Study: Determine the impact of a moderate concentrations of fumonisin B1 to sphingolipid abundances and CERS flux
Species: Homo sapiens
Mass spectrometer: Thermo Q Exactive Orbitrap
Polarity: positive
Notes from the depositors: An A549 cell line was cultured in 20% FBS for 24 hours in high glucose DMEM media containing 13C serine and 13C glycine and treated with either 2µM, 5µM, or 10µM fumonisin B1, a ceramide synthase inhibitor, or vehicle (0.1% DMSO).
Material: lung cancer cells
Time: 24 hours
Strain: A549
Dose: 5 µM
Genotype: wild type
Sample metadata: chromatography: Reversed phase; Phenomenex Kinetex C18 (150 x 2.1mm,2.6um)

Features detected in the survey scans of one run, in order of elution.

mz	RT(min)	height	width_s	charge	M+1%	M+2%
910.636	13.29	1.6e5	12	-	-	-
858.715	13.30	1.9e5	10	-	-	-
355.070	13.30	1.5e5	7	-	-	-
762.603	13.31	2.2e5	7	-	-	-
793.712	13.31	2.0e5	28	-	-	-
643.528	13.32	1.4e6	8	1	41	10
850.634	13.32	8.2e5	6	1	67	93
849.683	13.32	5.9e5	8	-	-	-
904.746	13.32	4.6e5	21	-	-	-
859.718	13.32	3.1e5	9	1	52	-
741.710	13.32	2.5e5	7	-	-	-
784.623	13.32	2.2e5	4	-	-	-
1237.342	13.32	2.1e5	4	-	-	-
576.507	13.32	1.6e5	44	-	-	-
853.644	13.33	4.2e5	6	-	-	-
857.713	13.33	3.2e5	12	-	-	-
736.755	13.33	2.8e5	7	1	49	-
828.641	13.33	2.7e5	11	1	44	-
887.790	13.33	2.4e5	13	-	-	-
872.615	13.33	1.8e5	5	1	48	91
709.614	13.33	1.6e5	5	-	-	-
689.592	13.33	1.5e5	11	-	-	-
659.502	13.33	1.5e5	7	-	-	-
627.535	13.34	3.3e5	11	1	45	-
808.623	13.34	3.0e5	9	1	51	-
838.706	13.34	2.1e5	5	-	-	-
618.609	13.34	1.5e5	5	-	-	-
662.573	13.34	1.1e6	5	1	47	9
953.837	13.34	6.5e5	23	-	-	-
667.528	13.34	6.4e5	5	1	37	-
645.546	13.34	4.0e5	5	1	48	-
914.663	13.34	3.2e5	8	1	53	-
876.690	13.34	3.0e5	8	1	65	90
836.697	13.34	2.4e5	5	-	-	-
970.735	13.34	1.9e5	29	-	-	-
1003.774	13.34	1.9e5	16	1	65	-
617.607	13.34	1.6e5	4	-	-	-
856.715	13.35	4.3e5	6	-	-	-
854.709	13.35	3.7e5	5	1	71	-
1442.405	13.35	2.9e5	5	-	-	-
955.765	13.35	2.6e5	15	-	-	-
616.603	13.35	2.4e5	6	-	-	-
827.674	13.35	2.4e5	14	-	-	-
1443.406	13.36	4.2e5	6	1	118	85
341.305	13.36	2.5e5	7	-	-	-
600.557	13.37	2.5e5	5	-	-	-
605.513	13.38	1.8e5	7	-	-	-
566.523	13.38	1.4e5	14	-	-	-
890.662	13.39	5.1e5	13	1	65	-
830.666	13.40	6.0e5	11	1	45	-
828.705	13.40	5.7e5	6	-	-	-
954.840	13.40	2.6e5	24	-	-	-
827.638	13.40	2.1e5	10	-	-	-
790.624	13.40	1.6e5	16	-	-	-
649.519	13.40	1.4e5	25	-	-	-
998.819	13.41	1.4e6	21	1	69	26
953.758	13.41	1.1e6	21	1	67	-
952.835	13.41	8.9e5	21	-	-	-
969.732	13.41	2.9e5	24	-	-	-
870.740	13.41	1.4e5	22	-	-	-
780.589	13.41	6.3e5	8	1	44	-
960.803	13.41	2.2e5	20	-	-	-
820.659	13.41	1.9e5	7	1	45	-
646.614	13.42	7.5e5	5	1	51	52
951.812	13.42	5.0e5	25	-	-	-
664.624	13.42	3.6e5	5	1	65	53
617.587	13.42	2.3e5	8	-	-	-
895.717	13.42	1.5e5	18	1	64	-
686.606	13.43	3.2e5	5	1	42	53
802.571	13.43	2.0e5	7	-	-	-
734.739	13.43	1.8e5	9	1	54	-
693.543	13.43	1.4e5	10	-	-	-
776.654	13.44	7.1e5	8	1	50	-
940.678	13.45	1.7e5	8	-	-	-
918.696	13.46	1.0e6	11	1	56	19
310.310	13.46	4.0e5	5	1	22	-
822.635	13.46	1.7e5	8	-	-	-
796.622	13.46	1.5e5	16	-	-	-
615.581	13.47	1.3e6	5	1	37	-
1417.367	13.47	2.0e5	5	1	85	55
930.762	13.47	1.4e5	11	-	-	-
835.684	13.48	1.3e6	6	-	-	-
800.654	13.48	1.1e6	8	-	-	-
972.803	13.48	8.0e5	13	1	67	-
717.713	13.48	2.3e5	9	1	46	-
761.623	13.48	1.6e5	9	-	-	-
794.688	13.48	1.5e6	5	1	70	-
634.641	13.49	8.9e5	5	1	40	-
632.634	13.49	7.0e5	5	1	57	-
772.275	13.49	6.2e5	5	1	68	44
652.652	13.49	1.6e5	4	-	-	-
808.658	13.49	1.5e5	4	-	-	-
844.811	13.50	9.4e5	15	-	-	-
614.577	13.50	6.7e5	5	-	-	-
801.657	13.50	5.6e5	8	-	-	-
1261.145	13.50	2.9e5	6	1	79	41
1256.189	13.50	1.7e5	5	1	100	-
331.314	13.50	1.6e5	3	-	-	-
343.315	13.50	1.5e5	4	-	-	-
652.533	13.51	9.1e5	5	1	47	-
